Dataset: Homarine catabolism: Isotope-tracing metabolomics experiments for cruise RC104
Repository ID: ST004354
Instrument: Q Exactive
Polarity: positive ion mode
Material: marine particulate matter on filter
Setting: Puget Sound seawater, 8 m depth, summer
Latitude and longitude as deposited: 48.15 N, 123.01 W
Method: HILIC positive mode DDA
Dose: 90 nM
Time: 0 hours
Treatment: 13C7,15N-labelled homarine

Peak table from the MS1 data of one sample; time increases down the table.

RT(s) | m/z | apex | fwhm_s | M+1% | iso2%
929 | 158.986 | 7.5e3 | 64 | - | -
930 | 71.069 | 1.2e4 | 84 | - | -
930 | 99.971 | 9.7e3 | 8 | - | -
930 | 184.032 | 9.2e3 | 11 | - | -
931 | 117.102 | 8.4e3 | 11 | - | -
931 | 109.101 | 7.6e3 | 24 | - | -
933 | 114.105 | 9.5e3 | 49 | - | -
933 | 229.199 | 7.5e3 | 22 | - | -
934 | 163.075 | 8.2e3 | 8 | - | -
935 | 312.016 | 1.1e4 | 85 | - | -
935 | 225.037 | 9.8e3 | 17 | - | -
935 | 181.994 | 9.1e3 | 11 | - | -
935 | 164.612 | 7.6e3 | 14 | - | -
935 | 436.342 | 7.2e3 | 7 | - | -
935 | 353.981 | 7.0e3 | 29 | - | -
937 | 160.144 | 1.2e4 | 68 | - | -
937 | 497.918 | 1.1e4 | 18 | - | -
937 | 315.003 | 1.0e4 | 53 | - | -
937 | 112.087 | 7.5e3 | 17 | - | -
937 | 165.012 | 7.2e3 | 32 | - | -
938 | 142.048 | 1.8e4 | 13 | - | -
938 | 105.074 | 9.8e3 | 32 | - | -
940 | 203.150 | 1.3e4 | 28 | - | -
940 | 125.107 | 1.1e4 | 101 | - | -
940 | 217.107 | 9.8e3 | 71 | - | -
940 | 330.975 | 8.2e3 | 11 | - | -
940 | 152.036 | 7.8e3 | 46 | - | -
941 | 123.092 | 2.1e4 | 223 | - | -
941 | 105.045 | 1.8e4 | 54 | - | -
941 | 123.065 | 1.2e4 | 20 | - | -
941 | 187.108 | 1.1e4 | 54 | - | -
941 | 209.052 | 8.5e3 | 16 | - | -
941 | 499.951 | 7.8e3 | 10 | - | -
941 | 241.022 | 7.4e3 | 28 | - | -
943 | 215.088 | 2.3e4 | 14 | - | -
943 | 113.071 | 8.4e3 | 13 | - | -
943 | 164.028 | 7.2e3 | 36 | - | -
943 | 134.096 | 7.1e3 | 14 | - | -
944 | 396.394 | 1.2e4 | 82 | - | -
944 | 289.984 | 8.9e3 | 9 | - | -
946 | 123.015 | 1.2e4 | 65 | - | -
946 | 138.969 | 1.0e4 | 24 | - | -
946 | 415.981 | 8.4e3 | 21 | - | -
946 | 358.201 | 8.2e3 | 21 | - | -
946 | 200.045 | 7.6e3 | 37 | - | -
946 | 199.169 | 7.2e3 | 16 | - | -
947 | 142.048 | 1.8e4 | 10 | - | -
947 | 123.394 | 1.6e4 | 32 | - | -
947 | 95.086 | 8.6e3 | 28 | - | -
947 | 183.160 | 7.8e3 | 25 | - | -
948 | 219.047 | 1.1e4 | 27 | - | -
950 | 384.402 | 1.0e4 | 41 | - | -
950 | 103.551 | 8.9e3 | 14 | - | -
950 | 101.035 | 8.7e3 | 35 | - | -
951 | 172.152 | 1.1e4 | 58 | - | -
951 | 89.060 | 1.0e4 | 66 | - | -
951 | 178.123 | 1.0e4 | 29 | - | -
951 | 350.016 | 8.7e3 | 7 | - | -
951 | 499.951 | 8.5e3 | 24 | - | -
951 | 184.037 | 8.3e3 | 17 | - | -
951 | 280.999 | 8.3e3 | 34 | - | -
952 | 319.115 | 1.2e4 | 31 | - | -
952 | 89.071 | 1.1e4 | 93 | - | -
952 | 142.004 | 1.0e4 | 44 | - | -
952 | 73.078 | 8.7e3 | 35 | - | -
952 | 222.112 | 8.2e3 | 15 | - | -
952 | 240.014 | 7.9e3 | 8 | - | -
954 | 106.053 | 9.8e3 | 81 | - | -
954 | 364.944 | 9.3e3 | 15 | - | -
955 | 118.123 | 9.6e3 | 59 | - | -
955 | 186.185 | 8.4e3 | 32 | - | -
958 | 324.217 | 8.9e3 | 45 | - | -
961 | 220.133 | 1.5e4 | 85 | - | -
961 | 132.102 | 1.1e4 | 139 | - | -
961 | 112.087 | 9.5e3 | 16 | - | -
961 | 99.971 | 9.5e3 | 37 | - | -
961 | 103.087 | 9.4e3 | 86 | - | -
961 | 331.010 | 7.8e3 | 11 | - | -
962 | 497.918 | 8.8e3 | 6 | - | -
962 | 286.985 | 8.1e3 | 17 | - | -
964 | 91.030 | 2.8e4 | 202 | - | -
964 | 136.971 | 9.9e3 | 65 | - | -
964 | 192.062 | 9.1e3 | 23 | - | -
964 | 216.005 | 8.4e3 | 10 | - | -
964 | 198.128 | 7.3e3 | 16 | - | -
965 | 648.885 | 7.9e3 | 17 | - | -
966 | 145.019 | 1.3e4 | 7 | - | -
966 | 416.978 | 1.3e4 | 85 | - | -
966 | 123.112 | 1.0e4 | 41 | - | -
966 | 454.960 | 7.6e3 | 34 | - | -
968 | 412.088 | 9.8e3 | 10 | - | -
968 | 315.998 | 9.2e3 | 19 | - | -
969 | 169.047 | 1.3e4 | 64 | - | -
969 | 104.049 | 9.8e3 | 25 | - | -
969 | 226.024 | 8.4e3 | 44 | - | -
969 | 142.123 | 7.6e3 | 13 | - | -
971 | 649.882 | 1.1e4 | 21 | - | -
971 | 74.531 | 9.8e3 | 53 | - | -
971 | 212.938 | 8.4e3 | 28 | - | -
971 | 153.050 | 7.7e3 | 57 | - | -
971 | 525.893 | 6.9e3 | 9 | - | -
972 | 140.082 | 7.4e3 | 7 | - | -
974 | 187.126 | 9.6e3 | 31 | - | -
974 | 127.017 | 9.5e3 | 49 | - | -
974 | 415.981 | 9.2e3 | 24 | - | -
974 | 253.952 | 7.7e3 | 10 | - | -
975 | 212.986 | 1.9e4 | 83 | - | -
975 | 123.394 | 1.7e4 | 24 | - | -
975 | 301.984 | 1.1e4 | 9 | - | -
975 | 62.982 | 7.6e3 | 14 | - | -
976 | 359.138 | 1.1e4 | 196 | - | -
976 | 117.102 | 8.4e3 | 42 | - | -
976 | 358.201 | 8.2e3 | 28 | - | -
978 | 74.033 | 1.0e4 | 65 | - | -
978 | 500.948 | 8.8e3 | 34 | - | -
978 | 182.028 | 7.9e3 | 86 | - | -
981 | 102.536 | 2.1e4 | 42 | - | -
981 | 113.071 | 9.7e3 | 30 | - | -
981 | 331.011 | 8.0e3 | 18 | - | -
981 | 274.998 | 7.3e3 | 9 | - | -
981 | 280.002 | 7.1e3 | 9 | - | -
982 | 88.113 | 8.8e3 | 59 | - | -
982 | 101.053 | 8.6e3 | 17 | - | -
984 | 301.987 | 2.9e4 | 7 | - | -
984 | 142.048 | 2.0e4 | 11 | - | -
984 | 304.248 | 1.1e4 | 39 | - | -
984 | 101.035 | 9.5e3 | 10 | - | -
984 | 95.086 | 7.0e3 | 31 | - | -
985 | 357.971 | 8.9e3 | 24 | - | -
985 | 158.986 | 7.4e3 | 51 | - | -
985 | 150.027 | 7.3e3 | 28 | - | -
986 | 123.394 | 1.5e4 | 17 | - | -
986 | 144.031 | 9.8e3 | 62 | - | -
986 | 193.133 | 9.5e3 | 18 | - | -
986 | 178.014 | 7.3e3 | 45 | - | -
988 | 301.952 | 9.2e3 | 24 | - | -
988 | 498.914 | 8.4e3 | 53 | - | -
988 | 198.128 | 7.4e3 | 15 | - | -
988 | 374.962 | 7.3e3 | 8 | - | -
989 | 163.524 | 1.0e4 | 119 | - | -
989 | 164.612 | 9.0e3 | 110 | - | -
990 | 319.114 | 1.3e4 | 44 | - | -
990 | 159.113 | 9.4e3 | 29 | - | -
990 | 184.037 | 8.5e3 | 19 | - | -
990 | 350.017 | 8.4e3 | 24 | - | -
990 | 104.037 | 7.0e3 | 8 | - | -
992 | 525.893 | 9.4e3 | 29 | - | -
992 | 349.968 | 8.2e3 | 17 | - | -
993 | 242.995 | 7.5e3 | 27 | - | -
995 | 123.065 | 1.3e4 | 55 | - | -
995 | 172.116 | 9.5e3 | 59 | - | -
995 | 312.016 | 7.4e3 | 24 | - | -
995 | 168.025 | 7.4e3 | 16 | - | -
996 | 140.015 | 2.0e4 | 91 | - | -
996 | 543.941 | 1.1e4 | 56 | - | -
996 | 125.107 | 8.5e3 | 11 | - | -
998 | 189.160 | 1.4e4 | 19 | - | -
998 | 99.056 | 9.4e3 | 76 | - | -
998 | 152.036 | 7.7e3 | 49 | - | -
999 | 301.987 | 2.0e4 | 10 | - | -
1000 | 96.045 | 9.8e3 | 41 | - | -
1000 | 126.020 | 8.3e3 | 46 | - | -
1000 | 87.056 | 7.0e3 | 13 | - | -
1002 | 116.071 | 2.8e4 | 21 | - | -
1002 | 315.998 | 1.3e4 | 32 | - | -
1002 | 179.064 | 1.0e4 | 14 | - | -
1002 | 115.087 | 8.3e3 | 14 | - | -
1003 | 133.097 | 4.0e4 | 31 | - | -
1003 | 123.015 | 1.4e4 | 55 | - | -
1003 | 497.918 | 1.1e4 | 68 | - | -
1003 | 274.274 | 9.9e3 | 257 | - | -
1003 | 164.028 | 7.1e3 | 18 | - | -
1005 | 260.997 | 8.3e3 | 80 | - | -
1006 | 198.001 | 1.3e4 | 104 | - | -
1006 | 558.917 | 7.2e3 | 14 | - | -
1006 | 228.019 | 7.0e3 | 10 | - | -
1007 | 123.055 | 1.1e4 | 31 | - | -
1007 | 243.206 | 8.1e3 | 18 | - | -
1009 | 272.142 | 2.0e4 | 51 | - | -
1009 | 178.082 | 1.1e4 | 139 | - | -
1009 | 113.071 | 1.0e4 | 116 | - | -
1009 | 289.984 | 8.1e3 | 39 | - | -
1009 | 274.998 | 7.0e3 | 25 | - | -
1010 | 115.095 | 1.2e4 | 89 | - | -
1010 | 158.154 | 9.9e3 | 49 | - | -
1010 | 454.960 | 8.1e3 | 27 | - | -
1010 | 241.022 | 7.9e3 | 10 | - | -
1012 | 106.053 | 1.0e4 | 48 | - | -
1012 | 354.977 | 1.0e4 | 93 | - | -
1012 | 216.005 | 9.0e3 | 8 | - | -
1012 | 253.952 | 8.0e3 | 10 | - | -
1012 | 125.107 | 7.4e3 | 14 | - | -
1012 | 73.078 | 7.0e3 | 15 | - | -
1013 | 142.048 | 2.0e4 | 13 | - | -
1013 | 123.066 | 1.2e4 | 41 | - | -
1013 | 346.950 | 1.0e4 | 49 | - | -
1013 | 123.112 | 1.0e4 | 13 | - | -
1013 | 301.952 | 8.2e3 | 24 | - | -
1013 | 109.076 | 7.2e3 | 14 | - | -
1013 | 341.994 | 7.0e3 | 17 | - | -
1014 | 223.050 | 9.6e3 | 73 | - | -
1014 | 200.045 | 8.9e3 | 49 | - | -
1014 | 153.051 | 7.5e3 | 67 | - | -
1016 | 290.269 | 7.1e3 | 25 | - | -
1017 | 123.394 | 1.7e4 | 30 | - | -
1017 | 112.087 | 7.1e3 | 14 | - | -
1017 | 213.281 | 7.0e3 | 15 | - | -
1019 | 301.987 | 2.1e4 | 8 | - | -
1020 | 319.115 | 1.5e4 | 8 | - | -
1020 | 240.985 | 8.4e3 | 20 | - | -
1020 | 470.938 | 6.9e3 | 25 | - | -
1021 | 99.971 | 1.1e4 | 28 | - | -
1021 | 123.016 | 1.1e4 | 13 | - | -
1021 | 142.996 | 8.8e3 | 14 | - | -
1021 | 298.125 | 7.0e3 | 15 | - | -
1023 | 199.169 | 8.2e3 | 27 | - | -
1023 | 184.037 | 7.4e3 | 11 | - | -
1024 | 195.974 | 4.0e4 | 404 | - | -
1024 | 142.048 | 2.0e4 | 13 | - | -
1024 | 180.997 | 8.6e3 | 28 | - | -
1024 | 141.022 | 7.6e3 | 23 | - | -
1025 | 198.009 | 3.8e4 | 83 | - | -
1025 | 226.159 | 9.7e3 | 147 | - | -
1025 | 143.154 | 8.8e3 | 80 | - | -
1025 | 663.861 | 8.4e3 | 42 | - | -
1025 | 168.025 | 8.3e3 | 20 | - | -
1027 | 256.263 | 1.0e4 | 42 | - | -
1027 | 112.100 | 1.0e4 | 145 | - | -
1028 | 125.047 | 1.4e4 | 171 | - | -
1028 | 197.995 | 8.1e3 | 25 | - | -
1030 | 453.974 | 1.2e4 | 300 | - | -
1030 | 234.185 | 9.7e3 | 144 | - | -
1030 | 187.126 | 8.8e3 | 11 | - | -
1031 | 319.114 | 1.2e4 | 16 | - | -
1031 | 294.978 | 8.5e3 | 16 | - | -
1031 | 153.033 | 8.4e3 | 38 | - | -
1034 | 105.074 | 7.3e3 | 17 | - | -
1035 | 198.009 | 3.7e4 | 11 | - | -
1035 | 103.551 | 1.1e4 | 28 | - | -
1035 | 127.017 | 1.1e4 | 20 | - | -
1035 | 220.919 | 9.1e3 | 31 | - | -
1035 | 242.995 | 8.1e3 | 26 | - | -
1037 | 543.941 | 1.4e4 | 28 | - | -
1037 | 279.159 | 1.3e4 | 32 | - | -
1037 | 316.995 | 7.1e3 | 18 | - | -
1038 | 83.536 | 2.5e4 | 17 | - | -
1038 | 454.960 | 9.7e3 | 28 | - | -
1038 | 353.981 | 9.1e3 | 27 | - | -
1038 | 253.952 | 7.9e3 | 35 | - | -
1038 | 163.029 | 7.0e3 | 17 | - | -
1040 | 123.066 | 1.2e4 | 25 | - | -
1040 | 473.963 | 7.0e3 | 9 | - | -
1041 | 368.957 | 1.3e4 | 31 | - | -
1041 | 100.040 | 1.0e4 | 33 | - | -
1041 | 274.998 | 9.3e3 | 27 | - | -
1041 | 255.962 | 8.4e3 | 16 | - | -
1041 | 245.024 | 6.9e3 | 20 | - | -
1043 | 123.394 | 1.5e4 | 16 | - | -
1043 | 524.896 | 1.2e4 | 46 | - | -
1043 | 649.881 | 1.1e4 | 143 | - | -
1043 | 500.948 | 9.1e3 | 25 | - | -
1043 | 241.022 | 7.8e3 | 17 | - | -
1043 | 642.887 | 7.0e3 | 31 | - | -
1043 | 195.088 | 7.0e3 | 10 | - | -
1044 | 192.062 | 8.5e3 | 34 | - | -
1044 | 142.123 | 7.9e3 | 28 | - | -
1045 | 125.107 | 8.2e3 | 10 | - | -
1045 | 324.968 | 8.2e3 | 21 | - | -
1047 | 303.959 | 1.1e4 | 14 | - | -
1048 | 280.999 | 1.1e4 | 89 | - | -
1048 | 126.020 | 1.0e4 | 53 | - | -
1048 | 396.395 | 9.7e3 | 18 | - | -
1048 | 237.001 | 8.4e3 | 101 | - | -
1050 | 156.983 | 3.1e4 | 123 | - | -
1050 | 544.937 | 1.1e4 | 127 | - | -
1050 | 304.248 | 1.0e4 | 65 | - | -
1050 | 558.917 | 1.0e4 | 50 | - | -
1050 | 390.939 | 9.0e3 | 21 | - | -
1050 | 226.180 | 7.0e3 | 13 | - | -
1051 | 301.988 | 1.5e4 | 37 | - | -
1051 | 315.998 | 1.0e4 | 18 | - | -
1051 | 172.116 | 1.0e4 | 73 | - | -
1052 | 122.688 | 1.9e4 | 17 | - | -
1052 | 123.394 | 1.6e4 | 13 | - | -
1052 | 74.531 | 1.2e4 | 125 | - | -
1052 | 245.024 | 8.7e3 | 11 | - | -
1052 | 158.154 | 8.1e3 | 17 | - | -
1054 | 186.961 | 1.1e4 | 66 | - | -
1055 | 219.989 | 1.5e4 | 71 | - | -
1057 | 132.102 | 1.2e4 | 65 | - | -
1057 | 289.984 | 1.1e4 | 87 | - | -
1057 | 301.952 | 9.1e3 | 47 | - | -
1058 | 498.914 | 1.1e4 | 15 | - | -
1058 | 153.033 | 8.4e3 | 57 | - | -
1058 | 187.126 | 7.9e3 | 19 | - | -
1058 | 152.036 | 7.7e3 | 11 | - | -
1058 | 226.024 | 7.6e3 | 63 | - | -
1059 | 123.015 | 1.2e4 | 23 | - | -
1059 | 237.001 | 8.6e3 | 10 | - | -
1059 | 229.199 | 8.5e3 | 22 | - | -
1059 | 179.064 | 8.3e3 | 24 | - | -
1059 | 504.912 | 7.4e3 | 10 | - | -
1059 | 160.003 | 7.2e3 | 31 | - | -
1061 | 156.983 | 2.5e4 | 8 | - | -
1061 | 115.060 | 1.3e4 | 29 | - | -
1061 | 289.000 | 1.1e4 | 54 | - | -
1061 | 394.006 | 9.8e3 | 170 | - | -
1061 | 312.016 | 9.3e3 | 30 | - | -
1061 | 184.032 | 8.8e3 | 38 | - | -
1061 | 663.861 | 8.3e3 | 69 | - | -
1061 | 315.004 | 7.6e3 | 13 | - | -
1061 | 268.977 | 7.4e3 | 19 | - | -
1061 | 127.017 | 7.0e3 | 13 | - | -
1062 | 206.934 | 8.7e3 | 8 | - | -
1062 | 150.027 | 8.5e3 | 20 | - | -
1062 | 140.017 | 8.0e3 | 14 | - | -
1062 | 229.950 | 7.5e3 | 10 | - | -
1064 | 254.965 | 8.6e3 | 19 | - | -
1064 | 118.123 | 8.5e3 | 50 | - | -
1065 | 142.048 | 2.0e4 | 33 | - | -
1065 | 123.066 | 1.1e4 | 33 | - | -
1065 | 104.049 | 1.0e4 | 14 | - | -
1066 | 162.128 | 1.0e4 | 27 | - | -
1066 | 153.051 | 8.5e3 | 67 | - | -
1068 | 226.159 | 1.2e4 | 49 | - | -
1068 | 223.021 | 1.1e4 | 71 | - | -
1068 | 436.342 | 8.5e3 | 11 | - | -
1068 | 370.990 | 7.4e3 | 13 | - | -
1069 | 167.013 | 1.3e4 | 186 | - | -
1069 | 346.950 | 1.1e4 | 65 | - | -
1069 | 295.978 | 9.2e3 | 19 | - | -
1069 | 163.524 | 9.1e3 | 21 | - | -
1071 | 223.096 | 1.5e4 | 84 | - | -
1071 | 242.996 | 8.8e3 | 26 | - | -
1072 | 90.526 | 2.7e4 | 55 | - | -
1072 | 156.983 | 2.5e4 | 22 | - | -
1072 | 123.015 | 1.1e4 | 16 | - | -
1072 | 290.269 | 8.5e3 | 12 | - | -
1072 | 234.185 | 8.3e3 | 41 | - | -
1074 | 201.001 | 1.2e4 | 175 | - | -
1074 | 200.045 | 8.9e3 | 38 | - | -
1074 | 181.994 | 8.8e3 | 24 | - | -
1074 | 199.169 | 8.4e3 | 13 | - | -
1074 | 103.551 | 7.3e3 | 23 | - | -
1074 | 257.986 | 7.0e3 | 13 | - | -
1074 | 308.957 | 6.9e3 | 14 | - | -
1075 | 245.020 | 1.8e4 | 14 | - | -
1075 | 240.985 | 8.5e3 | 34 | - | -
1075 | 164.612 | 8.0e3 | 21 | - | -
1075 | 213.281 | 7.0e3 | 12 | - | -
1077 | 260.997 | 8.8e3 | 66 | - | -
1077 | 159.975 | 8.3e3 | 20 | - | -
1077 | 111.541 | 7.6e3 | 13 | - | -
1077 | 390.939 | 7.1e3 | 13 | - | -
1078 | 123.065 | 1.1e4 | 37 | - | -
1078 | 525.893 | 9.5e3 | 44 | - | -
1078 | 74.033 | 9.4e3 | 62 | - | -
1078 | 237.001 | 7.8e3 | 12 | - | -
1080 | 123.015 | 1.1e4 | 10 | - | -
1080 | 178.122 | 8.1e3 | 14 | - | -
1080 | 152.036 | 7.4e3 | 7 | - | -
1080 | 324.968 | 7.0e3 | 10 | - | -
1081 | 73.077 | 8.8e3 | 31 | - | -
1081 | 499.951 | 8.5e3 | 123 | - | -
1081 | 103.087 | 8.5e3 | 27 | - | -
1081 | 434.929 | 8.2e3 | 10 | - | -
1082 | 331.010 | 1.2e4 | 161 | - | -
1082 | 223.050 | 8.5e3 | 18 | - | -
1084 | 183.032 | 1.7e4 | 75 | - | -
1084 | 415.981 | 1.3e4 | 188 | - | -
1084 | 319.114 | 1.1e4 | 21 | - | -
1084 | 274.998 | 8.7e3 | 37 | - | -
1084 | 184.032 | 7.7e3 | 20 | - | -
1085 | 142.003 | 1.7e4 | 10 | - | -
1085 | 198.001 | 1.2e4 | 69 | - | -
1085 | 418.951 | 1.1e4 | 156 | - | -
1085 | 183.081 | 7.4e3 | 37 | - | -
1086 | 669.865 | 8.7e3 | 12 | - | -
1088 | 216.005 | 1.3e4 | 81 | - | -
1088 | 158.154 | 1.1e4 | 47 | - | -
1088 | 268.977 | 9.2e3 | 22 | - | -
1089 | 225.984 | 1.0e4 | 51 | - | -
1089 | 99.056 | 9.1e3 | 82 | - | -
1089 | 228.019 | 7.6e3 | 35 | - | -
1092 | 254.999 | 1.3e4 | 267 | - | -
1092 | 186.185 | 9.8e3 | 148 | - | -
1092 | 303.959 | 8.8e3 | 167 | - | -
1093 | 114.105 | 1.3e4 | 38 | - | -
1093 | 170.027 | 1.3e4 | 31 | - | -
1093 | 354.977 | 1.2e4 | 27 | - | -
1093 | 436.342 | 9.7e3 | 35 | - | -
1095 | 109.101 | 1.2e4 | 34 | - | -
1095 | 99.988 | 1.2e4 | 246 | - | -
1095 | 73.077 | 9.2e3 | 21 | - | -
1096 | 142.048 | 1.6e4 | 35 | - | -
1096 | 384.402 | 9.1e3 | 74 | - | -
1096 | 254.965 | 7.4e3 | 27 | - | -
1098 | 319.115 | 1.7e4 | 31 | - | -
1098 | 127.017 | 8.6e3 | 14 | - | -
1098 | 88.089 | 8.3e3 | 25 | - | -
